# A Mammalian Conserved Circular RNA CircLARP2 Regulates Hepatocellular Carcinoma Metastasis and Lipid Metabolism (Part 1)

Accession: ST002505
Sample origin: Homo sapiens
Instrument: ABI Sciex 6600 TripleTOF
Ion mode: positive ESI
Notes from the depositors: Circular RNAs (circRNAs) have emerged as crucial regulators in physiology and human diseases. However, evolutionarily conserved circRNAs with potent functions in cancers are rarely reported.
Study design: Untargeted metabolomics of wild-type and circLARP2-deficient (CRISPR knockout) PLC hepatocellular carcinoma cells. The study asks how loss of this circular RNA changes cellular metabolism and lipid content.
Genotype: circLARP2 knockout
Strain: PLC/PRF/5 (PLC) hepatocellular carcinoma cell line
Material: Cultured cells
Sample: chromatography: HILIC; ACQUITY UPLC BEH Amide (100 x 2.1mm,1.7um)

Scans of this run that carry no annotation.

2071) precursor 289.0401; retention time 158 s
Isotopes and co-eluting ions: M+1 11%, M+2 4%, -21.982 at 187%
87.976 100.0
127.049 33.3
186.127 33.3

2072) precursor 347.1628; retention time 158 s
86.005 20.0
97.009 20.0
130.041 20.0
135.079 20.0
137.092 20.0
184.139 40.0
186.139 40.0
205.994 40.0
212.103 40.0
244.138 100.0

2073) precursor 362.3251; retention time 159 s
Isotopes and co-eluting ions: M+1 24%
114.085 9.9
132.100 19.9
194.125 19.9
194.149 19.9
362.322 100.0

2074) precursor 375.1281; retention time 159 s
40.962 100.0
85.025 33.3
97.020 33.3
243.083 66.7
285.105 33.3
290.043 33.3
302.120 33.3
339.128 33.3
357.109 33.3
357.136 33.3

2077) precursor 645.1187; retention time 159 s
89.064 20.1
204.002 40.2
289.026 40.2
379.058 40.2
379.082 20.1
379.093 20.1
470.021 20.1
470.063 80.4
586.294 40.2
645.121 100.0

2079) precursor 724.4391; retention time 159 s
86.093 25.0
86.101 50.0
184.070 75.0
185.071 25.0
341.115 25.0
361.275 25.0
364.243 50.0
665.466 100.0
665.492 75.0
724.439 50.0

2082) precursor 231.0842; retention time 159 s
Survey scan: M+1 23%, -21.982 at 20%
59.058 50.0
107.054 50.0
149.073 100.0
171.055 50.0

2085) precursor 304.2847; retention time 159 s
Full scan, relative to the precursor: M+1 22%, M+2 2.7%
44.048 25.0
57.064 25.0
69.066 25.0
83.081 25.0
113.035 75.0
143.162 25.0
201.134 25.0
201.166 25.0
212.222 50.0
212.240 100.0

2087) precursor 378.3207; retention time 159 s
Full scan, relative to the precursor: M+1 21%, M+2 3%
132.096 28.0
132.104 14.0
286.245 14.0
286.271 56.0
286.288 28.0
378.319 100.0

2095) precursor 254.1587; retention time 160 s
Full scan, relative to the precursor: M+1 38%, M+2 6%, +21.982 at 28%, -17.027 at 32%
57.030 33.3
88.077 100.0
106.079 33.3
106.088 33.3
114.064 66.7
118.084 66.7
150.109 33.3
167.043 33.3
239.082 33.3

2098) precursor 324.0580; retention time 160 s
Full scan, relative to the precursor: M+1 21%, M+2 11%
101.057 100.0
264.157 100.0

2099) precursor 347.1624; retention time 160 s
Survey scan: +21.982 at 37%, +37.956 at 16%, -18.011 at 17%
116.020 66.7
135.081 66.7
137.092 66.7
169.067 100.0
177.063 66.7
184.133 66.7
186.135 66.7
205.984 66.7
212.107 66.7
244.132 100.0

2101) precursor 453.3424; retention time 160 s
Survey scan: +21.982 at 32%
89.057 19.4
209.158 19.4
226.185 19.4
322.251 19.4
395.022 19.4
435.328 100.0

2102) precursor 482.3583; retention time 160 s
89.056 33.3
104.103 100.0
133.081 66.7
184.072 100.0
283.163 33.3
341.292 33.3
482.360 66.7

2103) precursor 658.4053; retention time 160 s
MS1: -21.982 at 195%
86.089 9.0
177.112 9.0
459.244 9.0
459.310 9.0
475.324 18.0
475.367 18.0
599.257 18.0
599.353 81.0
599.415 27.0
658.413 100.0

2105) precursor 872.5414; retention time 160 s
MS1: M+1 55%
89.055 16.9
133.078 16.9
133.086 33.9
177.116 16.9
265.154 16.9
309.183 16.9
485.309 16.9
855.483 50.8
855.507 100.0
855.557 33.9

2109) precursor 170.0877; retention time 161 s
56.048 9.7
79.051 5.1
81.043 8.3
83.060 45.2
93.045 22.0
106.065 5.1
110.072 70.8
124.078 5.1
134.060 100.0
152.066 10.8

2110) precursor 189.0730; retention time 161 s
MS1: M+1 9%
66.031 50.0
72.075 50.0
84.080 50.0
106.063 50.0
107.061 100.0
110.064 50.0
116.051 50.0
117.054 100.0
134.052 50.0
148.082 100.0

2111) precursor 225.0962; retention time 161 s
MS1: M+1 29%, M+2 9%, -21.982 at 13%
71.052 100.0
105.037 100.0

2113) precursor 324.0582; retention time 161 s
133.032 33.3
150.100 33.3
264.164 100.0

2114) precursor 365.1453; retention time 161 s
84.056 100.0
126.056 66.7
150.049 33.3
233.092 33.3
262.210 33.3

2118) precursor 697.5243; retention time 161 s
184.065 8.8
514.446 8.8
514.471 17.6
638.461 47.2
697.533 100.0

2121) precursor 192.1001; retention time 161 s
105.063 100.0
120.085 50.0
121.089 50.0

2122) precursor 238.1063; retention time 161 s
87.040 10.0
91.051 10.0
107.051 10.0
120.080 100.0
176.126 10.0

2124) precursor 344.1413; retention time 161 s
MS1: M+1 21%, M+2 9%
85.031 10.4
183.088 6.9
207.089 10.4
226.153 6.9
237.072 34.4
241.235 6.9
251.088 10.4
252.093 100.0
252.153 10.4
266.166 32.2

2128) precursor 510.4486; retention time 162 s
85.025 25.0
104.098 25.0
184.076 50.0
510.447 100.0

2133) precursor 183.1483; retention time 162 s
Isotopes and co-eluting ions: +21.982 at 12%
80.975 40.0
82.995 20.0
83.003 20.0
83.058 20.0
98.991 100.0
124.020 20.0
125.107 40.0
141.099 20.0
183.151 40.0

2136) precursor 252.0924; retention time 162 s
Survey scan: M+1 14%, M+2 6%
59.047 5.5
145.081 11.0
159.087 16.5
165.051 35.0
174.110 21.9
193.079 11.0
207.087 21.9
207.103 11.0
207.109 11.0
237.070 100.0

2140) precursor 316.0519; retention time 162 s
80.943 100.0
80.948 33.3
81.071 33.3
97.098 33.3
100.074 33.3
136.061 33.3
157.076 33.3
256.085 33.3
258.086 33.3
271.109 33.3

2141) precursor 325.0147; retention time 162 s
80.944 100.0
222.170 25.0

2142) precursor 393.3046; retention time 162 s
393.167 100.0
393.212 100.0

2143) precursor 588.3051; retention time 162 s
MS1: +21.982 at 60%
86.096 50.0
162.947 50.0
162.954 50.0
529.247 100.0
588.297 50.0

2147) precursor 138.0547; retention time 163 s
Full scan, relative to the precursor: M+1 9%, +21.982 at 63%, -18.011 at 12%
96.047 100.0

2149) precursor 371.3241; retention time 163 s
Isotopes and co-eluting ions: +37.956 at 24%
71.010 4.6
81.069 4.6
85.024 4.6
111.038 4.6
114.058 4.6
119.031 4.6
136.041 18.1
136.061 100.0
258.110 9.2
268.264 72.4

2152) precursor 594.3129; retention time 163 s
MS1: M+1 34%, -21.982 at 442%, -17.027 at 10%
86.096 66.7
146.982 33.3
184.074 100.0
268.100 33.3
350.096 33.3
411.230 33.3
426.353 100.0
535.212 66.7
535.248 66.7
535.264 66.7

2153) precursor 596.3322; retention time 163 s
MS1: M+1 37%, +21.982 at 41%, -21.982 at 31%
86.092 3.5
184.070 100.0
413.250 7.0
413.282 3.5
537.282 10.4
596.340 18.8

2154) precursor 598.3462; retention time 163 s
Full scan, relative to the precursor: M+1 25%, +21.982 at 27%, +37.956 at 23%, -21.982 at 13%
184.072 100.0
185.073 10.5
222.082 10.5
538.266 10.5
552.340 10.5
598.343 21.1

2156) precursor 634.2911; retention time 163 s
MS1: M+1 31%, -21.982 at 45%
162.951 25.0
184.068 100.0
184.078 25.0
575.221 75.0
575.251 50.0
575.281 25.0

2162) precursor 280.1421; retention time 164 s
149.014 27.1
149.021 54.2
150.023 40.6
150.054 27.1
201.049 13.5
280.142 100.0

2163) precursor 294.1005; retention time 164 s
55.018 25.0
113.038 25.0
136.059 100.0
162.084 75.0

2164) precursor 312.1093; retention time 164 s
101.037 20.0
114.060 20.0
136.056 100.0
294.241 20.0

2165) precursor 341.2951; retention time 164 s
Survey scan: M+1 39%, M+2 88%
96.918 17.5
114.063 17.5
114.073 8.7
136.059 8.7
167.081 8.7
184.110 8.7
268.195 26.2
268.220 26.2
341.294 100.0

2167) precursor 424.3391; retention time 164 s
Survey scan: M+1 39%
45.033 33.3
85.029 100.0
89.061 66.7
112.889 33.3
133.086 66.7
135.109 33.3
144.096 33.3
184.076 66.7
239.147 33.3
240.246 33.3

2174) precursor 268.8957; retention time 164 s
136.061 82.3
137.064 100.0

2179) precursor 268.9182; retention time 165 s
57.034 2.2
136.066 77.4
137.064 100.0

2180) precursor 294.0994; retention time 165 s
59.062 20.5
136.059 100.0
137.056 10.2
159.041 10.2
162.073 10.2

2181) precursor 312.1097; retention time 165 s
119.031 7.8
136.062 100.0
294.232 7.8

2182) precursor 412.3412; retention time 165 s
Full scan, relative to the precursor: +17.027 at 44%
71.083 33.3
85.026 100.0
353.269 33.3

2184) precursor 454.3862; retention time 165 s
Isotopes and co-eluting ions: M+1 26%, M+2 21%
60.079 10.4
85.025 41.8
85.098 10.4
136.066 20.9
157.046 10.4
293.297 10.4
313.263 20.9
395.299 20.9
454.381 100.0

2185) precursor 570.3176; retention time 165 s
86.092 7.6
89.056 7.6
104.109 15.2
133.083 15.2
146.971 7.6
177.108 15.2
184.070 100.0
371.217 15.2
511.238 30.4
570.314 49.6

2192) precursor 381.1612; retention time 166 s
114.066 13.3
136.062 100.0
268.103 35.8

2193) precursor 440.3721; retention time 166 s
60.081 50.0
85.025 100.0
89.065 50.0
114.066 75.0
136.059 75.0
136.071 50.0
184.078 75.0
231.044 25.0
268.105 25.0
269.111 25.0

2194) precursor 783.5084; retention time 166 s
184.069 10.3
184.084 10.3
600.524 10.3
666.486 20.7
723.494 10.3
723.551 31.0
724.485 31.0
725.518 31.0
725.559 100.0
783.514 99.5

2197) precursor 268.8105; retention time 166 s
57.034 2.8
85.026 2.2
136.061 100.0
137.064 93.5

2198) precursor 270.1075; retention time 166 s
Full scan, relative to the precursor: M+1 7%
57.029 2.7
59.035 2.0
85.029 2.0
119.037 2.7
136.062 100.0
137.064 42.7
138.071 16.8

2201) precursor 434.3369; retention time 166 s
60.079 50.0
69.066 50.0
125.000 50.0
184.078 100.0

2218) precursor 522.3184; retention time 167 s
60.076 3.9
85.030 3.9
86.096 5.9
104.110 15.4
184.072 100.0
426.342 7.9
426.368 7.9
426.385 5.9
504.326 5.9
522.320 7.8

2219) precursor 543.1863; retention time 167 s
104.107 5.9
136.064 100.0
184.065 2.9
276.085 5.9
294.092 2.9
294.111 2.9
306.107 2.9
390.111 11.7
390.141 5.9
408.133 98.4

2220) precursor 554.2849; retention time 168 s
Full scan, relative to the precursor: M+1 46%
57.035 3.6
67.050 3.6
91.050 3.6
91.058 3.6
93.068 7.2
103.040 7.2
107.080 3.6
117.066 3.6
136.038 3.6
413.270 100.0

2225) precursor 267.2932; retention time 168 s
40.963 11.5
43.051 5.8
136.066 100.0
153.034 5.8
154.049 11.5
262.240 5.8

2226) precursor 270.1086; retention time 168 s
136.062 100.0
137.062 38.6
138.064 18.5

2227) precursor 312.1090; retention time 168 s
89.055 3.7
136.059 100.0
137.067 3.7

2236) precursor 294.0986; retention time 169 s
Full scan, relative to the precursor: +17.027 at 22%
44.047 2.5
71.015 4.9
73.027 4.9
99.019 4.9
113.040 14.6
115.022 7.4
136.062 100.0
141.041 4.9
162.078 7.4
204.060 4.9

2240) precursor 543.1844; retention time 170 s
136.061 94.6
137.069 3.3
276.069 3.3
276.092 5.0
350.122 5.0
350.157 3.3
360.127 3.3
390.133 11.7
390.163 3.3
408.130 100.0

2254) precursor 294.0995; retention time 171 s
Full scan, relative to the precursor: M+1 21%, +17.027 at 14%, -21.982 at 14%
113.040 3.7
136.062 100.0

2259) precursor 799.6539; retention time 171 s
184.076 100.0
729.580 8.7
740.442 8.7
781.646 8.7
799.652 54.3

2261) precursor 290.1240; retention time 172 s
97.026 3.6
97.055 3.6
98.055 3.6
98.066 7.3
110.067 3.6
124.079 10.9
164.079 7.3
226.106 7.3
244.127 100.0
290.126 10.9

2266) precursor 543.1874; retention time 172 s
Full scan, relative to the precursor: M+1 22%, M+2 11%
97.028 2.4
136.059 100.0
184.076 4.7
276.099 4.7
294.101 4.7
350.136 9.5
360.108 4.7
390.116 13.8
390.144 4.7
408.124 93.2

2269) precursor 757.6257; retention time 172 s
125.000 7.2
184.072 100.0
739.624 7.2
757.632 50.1

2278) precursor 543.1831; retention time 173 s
136.059 100.0
137.076 6.3
184.074 9.5
276.071 9.5
276.092 35.6
294.106 6.3
350.144 6.3
390.105 9.5
408.135 79.6
522.361 6.3

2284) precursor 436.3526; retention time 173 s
60.078 14.1
71.069 4.7
71.086 4.7
85.100 4.7
86.099 59.0
104.103 4.7
114.060 14.1
124.998 100.0
136.058 4.7
184.072 59.5

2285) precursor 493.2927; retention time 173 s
124.995 25.0
136.058 100.0
136.071 50.0
155.008 50.0
184.076 100.0
184.088 50.0
247.242 25.0
339.283 75.0
436.337 50.0
475.278 50.0

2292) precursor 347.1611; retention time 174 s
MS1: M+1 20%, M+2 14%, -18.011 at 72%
83.045 33.3
86.003 33.3
93.069 33.3
97.005 66.7
119.086 66.7
169.068 66.7
186.152 66.7
212.107 66.7
244.134 66.7
347.163 100.0

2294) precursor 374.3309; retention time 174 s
60.080 33.7
69.030 11.2
80.948 22.5
85.028 100.0
86.032 66.3
87.032 22.5
136.061 78.3
315.246 22.5
372.295 44.9
372.317 33.7

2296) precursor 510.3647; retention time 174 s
104.098 40.0
104.107 60.0
136.064 20.0
184.076 100.0

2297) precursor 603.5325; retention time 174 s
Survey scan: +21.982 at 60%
137.059 100.0
247.248 100.0
265.252 100.0
510.377 100.0

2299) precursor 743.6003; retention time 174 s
184.080 100.0
602.540 11.9
675.498 11.9
675.516 11.9
683.476 11.9
684.432 23.9
684.465 47.7
684.483 23.9

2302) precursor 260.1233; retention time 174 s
69.043 5.3
95.084 5.3
96.059 100.0
97.027 5.3
112.049 5.3
128.030 5.3
128.047 5.3

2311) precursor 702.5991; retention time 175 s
184.072 100.0
185.075 12.0

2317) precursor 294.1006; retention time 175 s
69.031 2.8
69.040 2.8
99.025 2.8
113.038 5.6
115.013 2.8
136.061 100.0
137.061 2.8
162.073 4.2
162.080 2.8

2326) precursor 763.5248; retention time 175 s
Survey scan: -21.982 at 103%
104.103 5.4
185.073 5.4
745.495 5.4
761.487 5.4
761.545 10.9
761.568 5.4
761.603 5.4
761.630 5.4
763.536 100.0

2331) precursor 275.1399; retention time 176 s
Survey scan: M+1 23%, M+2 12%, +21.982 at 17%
55.052 66.7
71.086 33.3
84.044 33.3
87.024 66.7
96.916 33.3
112.041 33.3
114.130 66.7
116.014 100.0
172.110 100.0
172.126 66.7

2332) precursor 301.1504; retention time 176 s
57.042 11.1
70.063 58.7
84.055 100.0
98.058 44.4
124.095 22.2
136.089 22.2
151.094 33.3
152.083 33.3
169.105 33.3
240.224 22.2

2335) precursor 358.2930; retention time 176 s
60.083 19.6
81.064 9.8
85.030 100.0
87.040 9.8
197.184 9.8
197.200 9.8
261.138 9.8
299.203 9.8

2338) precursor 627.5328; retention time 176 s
91.051 11.8
184.080 23.7
247.257 11.8
264.260 11.8
269.220 11.8
339.288 11.8
341.302 47.3
341.323 23.7
506.366 35.5
627.533 100.0

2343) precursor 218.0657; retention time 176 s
56.048 7.4
71.071 7.4
84.046 7.4
86.089 7.4
118.061 14.7
125.000 14.7
130.067 14.7
145.075 100.0
146.058 14.7
147.057 44.0

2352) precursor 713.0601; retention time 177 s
336.058 23.9
338.039 47.7
340.039 100.0
342.029 35.8
391.066 69.3
393.064 93.2
395.042 35.8
444.047 35.8
446.071 59.4
448.053 71.0

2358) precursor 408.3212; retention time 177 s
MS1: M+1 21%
60.078 27.7
86.099 36.9
124.997 36.9
136.064 18.5
149.023 9.2
166.062 9.2
184.066 36.9
184.080 9.2
195.121 9.2
408.317 100.0

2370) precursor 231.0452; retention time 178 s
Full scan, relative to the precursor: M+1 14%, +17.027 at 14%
43.017 40.0
58.995 20.0
86.003 100.0
101.066 20.0
116.014 60.0
116.025 20.0
128.016 60.0
137.066 20.0
143.024 20.0
155.984 40.0

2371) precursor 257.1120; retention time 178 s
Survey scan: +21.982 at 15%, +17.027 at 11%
65.038 25.0
67.052 25.0
80.943 25.0
82.058 25.0
82.948 25.0
108.042 100.0
124.073 25.0
125.074 100.0
149.021 25.0
257.116 50.0

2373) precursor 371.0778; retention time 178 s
80.946 4.9
112.047 4.9
112.057 4.9
128.052 9.7
136.059 100.0
147.005 4.9
160.077 4.9
174.066 9.7
190.026 4.9
231.136 4.9

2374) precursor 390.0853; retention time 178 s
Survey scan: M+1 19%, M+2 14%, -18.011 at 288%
97.024 4.3
97.066 4.3
136.061 100.0
137.062 8.7
176.998 4.3
219.008 8.7
268.091 4.3
294.989 4.3
372.176 4.3

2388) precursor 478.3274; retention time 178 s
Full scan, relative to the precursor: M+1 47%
86.095 100.0
104.111 75.0
112.889 25.0
136.061 25.0
181.033 25.0
184.067 25.0
240.093 50.0
240.102 25.0
324.323 25.0
337.277 25.0

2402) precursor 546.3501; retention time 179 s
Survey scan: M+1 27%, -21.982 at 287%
86.096 2.7
104.107 38.1
124.995 2.7
184.078 100.0
185.075 2.7
186.072 6.7
186.085 5.4
522.348 8.6
528.368 8.4
546.355 25.0

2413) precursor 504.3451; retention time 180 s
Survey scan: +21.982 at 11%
71.070 9.8
86.089 9.8
86.101 9.8
89.056 9.8
104.104 9.8
112.896 19.6
184.070 19.6
445.249 19.6
445.267 19.6
504.338 100.0

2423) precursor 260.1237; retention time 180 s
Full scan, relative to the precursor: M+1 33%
69.046 6.3
96.053 100.0
128.077 3.1
128.090 4.7
133.053 3.1

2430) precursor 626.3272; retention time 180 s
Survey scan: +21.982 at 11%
86.089 8.4
184.072 16.8
288.047 16.8
344.059 33.5
344.096 25.1
361.090 16.8
362.087 79.4
362.119 16.6
476.354 16.8
626.329 100.0

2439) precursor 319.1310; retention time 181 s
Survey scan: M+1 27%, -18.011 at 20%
81.071 66.7
82.939 33.3
97.009 66.7
109.067 66.7
141.031 66.7
167.052 66.7
184.090 66.7
216.107 66.7
283.286 100.0
283.305 66.7

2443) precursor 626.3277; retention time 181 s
104.103 15.6
266.089 10.4
266.105 10.4
340.301 10.4
344.062 15.6
344.078 26.0
361.080 15.6
362.101 39.2
504.351 10.4
626.319 100.0

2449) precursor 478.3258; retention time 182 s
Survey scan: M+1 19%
86.097 20.1
104.107 40.2
124.992 20.1
181.027 20.1
184.069 40.2
309.101 20.1
419.271 40.2
460.157 20.1
478.323 100.0

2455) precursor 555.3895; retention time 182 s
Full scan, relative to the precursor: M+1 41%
86.089 6.2
104.097 6.2
133.088 6.2
179.027 6.2
184.067 100.0
285.041 6.2
289.036 6.2
414.314 12.4
448.068 12.4
555.396 12.4

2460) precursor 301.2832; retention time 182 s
70.061 15.4
71.086 7.7
84.051 30.7
97.078 15.4
98.055 15.4
98.065 7.7
151.094 23.0
151.107 15.4
169.105 15.4
240.232 100.0

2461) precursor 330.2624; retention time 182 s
85.027 100.0
98.977 20.0
120.085 20.0
240.219 20.0

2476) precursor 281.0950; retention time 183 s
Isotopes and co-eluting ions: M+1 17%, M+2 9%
91.046 25.0
107.058 25.0
116.016 25.0
128.059 50.0
130.054 75.0
135.019 100.0
135.025 75.0
144.079 50.0
161.039 50.0
178.069 75.0

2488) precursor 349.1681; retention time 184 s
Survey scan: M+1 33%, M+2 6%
81.043 7.2
85.068 14.4
122.072 100.0
124.083 7.2
144.049 14.4
206.129 63.0
303.100 7.2

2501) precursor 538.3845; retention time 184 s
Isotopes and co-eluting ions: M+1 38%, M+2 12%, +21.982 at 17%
104.104 79.8
105.110 10.9
184.072 100.0
264.262 16.4
264.272 10.9
476.308 10.9
520.349 16.4
520.382 27.2
520.398 21.9
538.377 70.5

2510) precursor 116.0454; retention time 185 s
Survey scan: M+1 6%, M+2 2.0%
59.989 100.0
70.066 100.0
74.927 50.0

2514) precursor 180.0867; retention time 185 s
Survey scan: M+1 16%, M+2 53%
82.059 100.0
110.033 100.0
110.042 100.0
137.049 100.0

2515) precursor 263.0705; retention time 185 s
58.994 25.0
76.037 25.0
84.048 25.0
100.021 100.0
102.057 75.0
116.016 50.0
162.021 50.0
203.056 50.0
204.096 50.0
233.090 50.0

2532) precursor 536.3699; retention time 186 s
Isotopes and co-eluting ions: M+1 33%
86.093 7.4
104.104 68.6
124.995 3.7
136.066 3.7
184.076 100.0
258.108 7.4
281.060 7.4
518.309 7.4
518.325 14.7
536.376 61.9

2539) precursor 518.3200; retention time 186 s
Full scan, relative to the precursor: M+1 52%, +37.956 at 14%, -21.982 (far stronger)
60.082 6.7
104.103 100.0
124.992 6.7
184.070 60.0
258.119 6.7
262.237 6.7
441.228 6.7
459.243 20.0
500.319 13.3
518.315 64.0

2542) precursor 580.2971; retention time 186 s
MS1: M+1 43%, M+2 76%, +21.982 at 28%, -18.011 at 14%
104.107 100.0
112.895 3.9
184.064 15.7
184.082 11.8
242.011 7.9
488.309 7.9
522.338 7.9
544.313 7.9
562.284 7.9
580.296 11.8

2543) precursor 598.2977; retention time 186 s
104.105 50.0
112.895 50.0
184.076 100.0
262.064 50.0
344.049 50.0
362.065 100.0
364.728 50.0

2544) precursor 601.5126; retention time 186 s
86.096 50.0
95.082 25.0
109.096 50.0
262.030 50.0
263.053 50.0
265.231 25.0
313.280 50.0
314.263 25.0
362.089 50.0
601.515 100.0

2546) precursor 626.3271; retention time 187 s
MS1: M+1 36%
86.101 4.6
266.088 4.6
266.109 4.6
285.003 4.6
288.045 4.6
339.280 9.2
340.285 9.2
344.080 13.4
362.076 65.3
626.325 100.0

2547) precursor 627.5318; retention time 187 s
57.072 10.5
95.089 10.5
97.103 10.5
109.099 10.5
119.084 10.5
339.288 10.5
341.294 49.4
343.061 10.5
362.084 21.0
627.525 100.0

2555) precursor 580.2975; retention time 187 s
104.108 100.0
184.055 7.0
184.076 14.1
242.019 7.0
310.112 7.0
429.177 7.0
522.328 14.1
522.373 21.1
544.369 14.1
580.303 21.1

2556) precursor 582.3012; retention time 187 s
104.108 100.0
114.891 13.5
184.068 13.5
241.004 13.5
244.008 13.5
524.354 13.5
524.402 27.0
582.302 27.0
